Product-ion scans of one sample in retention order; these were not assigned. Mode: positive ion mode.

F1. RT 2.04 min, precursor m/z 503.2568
ms2 <- data.frame(MZ = c(88.1101, 119.0835, 133.0712, 171.1134, 175.0155, 227.0464, 257.0627, 283.1053, 313.1228, 369.1893, 435.1804, 447.1921, 460.2476, 486.3033, 503.2523),
  RelativeIntensity = c(34, 31, 31, 30, 34, 33, 49, 49, 293, 47, 113, 535, 82, 51, 999))

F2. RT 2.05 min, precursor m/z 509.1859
ms2 <- data.frame(MZ = c(223.0499, 367.2856, 368.2871, 397.0582, 453.1240, 509.1870),
  RelativeIntensity = c(80, 172, 999, 37, 244, 530))

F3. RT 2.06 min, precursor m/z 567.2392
ms2 <- data.frame(MZ = c(59.0633, 429.1834, 466.2018, 510.3528, 526.2592, 549.9372, 567.2382),
  RelativeIntensity = c(113, 15, 9, 19, 39, 10, 999))

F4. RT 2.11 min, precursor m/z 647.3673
ms2 <- data.frame(MZ = c(100.0756, 116.1420, 116.1501, 117.1024, 117.1378, 139.1237, 159.1506, 184.0737, 471.1118, 517.2095, 531.1209, 532.3124, 587.1815, 587.3062, 647.3682),
  RelativeIntensity = c(12, 23, 17, 182, 16, 29, 16, 21, 107, 28, 149, 14, 343, 15, 999))

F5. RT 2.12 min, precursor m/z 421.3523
ms2 <- data.frame(MZ = c(59.0627, 89.0580, 131.0864, 133.0864, 177.1125, 224.1476, 239.1480, 256.9618, 300.9939, 312.2589, 313.9970, 326.0516, 338.9731, 361.1534, 368.3374, 378.3507, 386.3522, 403.1628, 403.3202, 404.2808, 404.3005, 421.3467),
  RelativeIntensity = c(45, 160, 65, 150, 55, 46, 819, 39, 39, 121, 76, 63, 69, 123, 60, 112, 55, 42, 60, 60, 49, 999))

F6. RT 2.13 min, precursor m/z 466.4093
ms2 <- data.frame(MZ = c(133.0869, 155.0111, 239.1479, 292.3014, 293.3031, 294.3071, 310.3114, 311.3125, 312.3176, 392.2829, 421.3521, 423.2781, 448.3101, 464.8462, 466.4113),
  RelativeIntensity = c(18, 12, 150, 126, 72, 235, 66, 39, 151, 36, 44, 15, 251, 13, 999))

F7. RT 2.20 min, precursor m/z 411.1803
ms2 <- data.frame(MZ = c(59.0635, 89.0594, 105.0643, 109.0324, 133.0653, 182.0982, 277.1225, 296.1866, 304.6958, 308.1554, 309.1460, 310.1709, 327.0816, 351.1960, 351.2280, 370.1748, 411.1771),
  RelativeIntensity = c(21, 21, 17, 23, 473, 30, 55, 38, 119, 58, 29, 377, 40, 198, 47, 53, 999))

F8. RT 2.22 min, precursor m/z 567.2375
ms2 <- data.frame(MZ = c(59.0629, 167.9721, 504.2557, 509.2249, 509.2707, 509.2886, 509.3093, 509.3745, 524.2445, 535.3712, 567.2390),
  RelativeIntensity = c(116, 14, 24, 41, 97, 24, 49, 98, 17, 17, 999))

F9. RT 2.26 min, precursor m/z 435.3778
ms2 <- data.frame(MZ = c(59.0629, 80.9498, 117.0113, 121.1012, 147.0198, 159.0251, 165.0313, 183.0410, 198.9918, 215.0728, 229.0046, 353.1856, 361.0964, 375.2271, 377.1241, 377.2032, 379.1024, 400.2817, 417.1719, 418.1626, 433.8021, 435.3813),
  RelativeIntensity = c(188, 12, 15, 10, 18, 14, 44, 57, 11, 13, 185, 9, 13, 9, 17, 69, 51, 17, 10, 8, 8, 999))

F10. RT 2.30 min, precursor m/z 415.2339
ms2 <- data.frame(MZ = c(119.0850, 295.1945, 313.2055, 355.2188),
  RelativeIntensity = c(128, 999, 36, 212))

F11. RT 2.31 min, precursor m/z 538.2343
ms2 <- data.frame(MZ = c(59.0613, 223.0575, 441.2071, 441.2333, 478.2658, 502.2536, 502.2726, 521.1041, 538.2323),
  RelativeIntensity = c(42, 82, 999, 568, 240, 679, 770, 125, 164))

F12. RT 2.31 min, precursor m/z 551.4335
ms2 <- data.frame(MZ = c(119.0847, 120.0893, 133.0617, 135.0791, 237.1575, 238.1613, 295.1946, 297.1487, 309.1312, 310.1424, 313.2056, 399.2231, 413.1930, 414.1886, 491.1481, 491.2256, 534.2866, 551.4303),
  RelativeIntensity = c(135, 60, 74, 31, 84, 90, 903, 49, 68, 47, 62, 110, 33, 75, 41, 64, 956, 999))

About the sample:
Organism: Mus musculus
Time: 16 weeks of age
Material: sciatic nerve
Strain: C57BL/6
Treatment: high-fat diet plus streptozotocin
Project: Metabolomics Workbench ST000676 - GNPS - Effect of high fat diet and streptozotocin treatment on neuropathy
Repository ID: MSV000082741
